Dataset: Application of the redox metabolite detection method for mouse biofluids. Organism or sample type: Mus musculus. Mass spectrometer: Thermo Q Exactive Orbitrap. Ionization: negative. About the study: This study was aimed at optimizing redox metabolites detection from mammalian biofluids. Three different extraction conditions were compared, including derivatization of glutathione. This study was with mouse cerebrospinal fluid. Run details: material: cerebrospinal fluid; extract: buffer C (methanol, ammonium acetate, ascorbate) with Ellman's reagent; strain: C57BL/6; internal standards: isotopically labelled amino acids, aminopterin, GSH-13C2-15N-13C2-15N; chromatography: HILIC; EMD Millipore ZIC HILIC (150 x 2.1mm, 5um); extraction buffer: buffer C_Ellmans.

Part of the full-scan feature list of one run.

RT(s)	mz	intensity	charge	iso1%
224	258.999	1.2e6	-	-
225	281.249	1.9e6	-	-
226	257.955	1.7e6	-	-
226	129.019	1.6e6	-	-
228	110.991	3.5e7	-	-
228	257.936	1.4e6	-	-
229	258.012	1.6e6	-	-
229	257.867	1.3e6	-	-
231	394.923	1.3e6	-	-
231	258.999	1.3e6	-	-
232	197.481	1.8e6	-	-
232	258.028	1.7e6	-	-
234	258.008	3.2e6	-	-
234	229.998	1.4e6	-	-
235	197.977	1.8e6	-	-
235	258.997	1.5e6	-	-
235	179.995	1.3e6	-	-
237	395.000	2.8e6	-	-
237	812.923	1.9e6	-	-
237	235.977	1.2e6	-	-
238	394.931	2.7e6	-	-
238	229.975	2.4e6	-	-
238	257.951	2.0e6	-	-
238	153.988	1.7e6	-	-
238	307.003	1.4e6	-	-
240	110.991	4.1e7	-	-
240	153.993	1.3e7	1	11
240	258.004	5.3e6	-	-
240	138.991	3.1e6	-	-
240	259.970	3.0e6	-	-
240	258.999	2.5e6	-	-
240	261.990	2.1e6	-	-
240	229.998	2.0e6	-	-
240	197.481	1.6e6	-	-
241	138.980	2.6e6	-	-
241	94.996	2.0e6	-	-
241	215.987	1.7e6	-	-
241	257.867	1.2e6	-	-
244	168.046	2.5e6	-	-
244	140.990	2.1e6	-	-
244	197.977	2.1e6	-	-
244	82.996	1.8e6	-	-
246	151.994	2.1e6	-	-
246	229.016	2.0e6	-	-
246	262.977	1.4e6	-	-
246	87.996	1.2e6	-	-
247	153.993	1.3e7	-	-
247	257.943	2.2e6	-	-
247	258.016	2.0e6	-	-
247	259.966	1.9e6	-	-
247	217.974	1.1e6	-	-
248	110.991	4.9e7	-	-
248	153.989	2.6e6	-	-
248	206.990	1.9e6	-	-
248	233.986	1.2e6	-	-
250	138.020	2.2e7	-	-
250	217.987	6.8e6	-	-
250	138.992	3.1e6	-	-
250	138.980	2.9e6	-	-
250	395.000	2.8e6	-	-
250	202.987	2.7e6	-	-
250	258.024	2.1e6	-	-
250	286.972	2.1e6	-	-
250	394.923	1.9e6	-	-
250	159.985	1.7e6	-	-
250	353.975	1.7e6	-	-
250	235.977	1.5e6	-	-
250	78.906	1.3e6	-	-
251	155.993	6.8e6	-	-
251	112.987	3.2e6	-	-
251	241.974	2.5e6	-	-
251	214.995	2.2e6	-	-
253	207.983	1.4e6	-	-
254	139.989	3.1e7	-	-
254	227.005	2.4e7	-	-
254	139.985	4.1e6	-	-
254	123.986	3.2e6	-	-
254	262.983	3.2e6	-	-
254	205.974	2.9e6	-	-
254	245.976	1.3e6	-	-
255	261.519	2.1e6	-	-
256	276.988	5.9e6	-	-
256	198.002	4.2e6	-	-
256	234.985	2.3e6	-	-
256	188.984	2.3e6	-	-
256	228.996	2.2e6	-	-
256	141.985	1.6e6	-	-
256	230.003	1.4e6	-	-
256	246.985	1.3e6	-	-
257	122.991	5.6e7	1	8
257	199.010	2.3e7	1	13
257	205.987	1.6e7	-	-
257	256.974	3.9e6	-	-
257	212.018	2.7e6	-	-
257	176.984	2.1e6	-	-
257	394.758	1.2e6	-	-
258	261.511	1.5e6	-	-
259	110.991	5.2e7	-	-
259	140.982	2.0e7	-	-
259	261.973	7.6e6	-	-
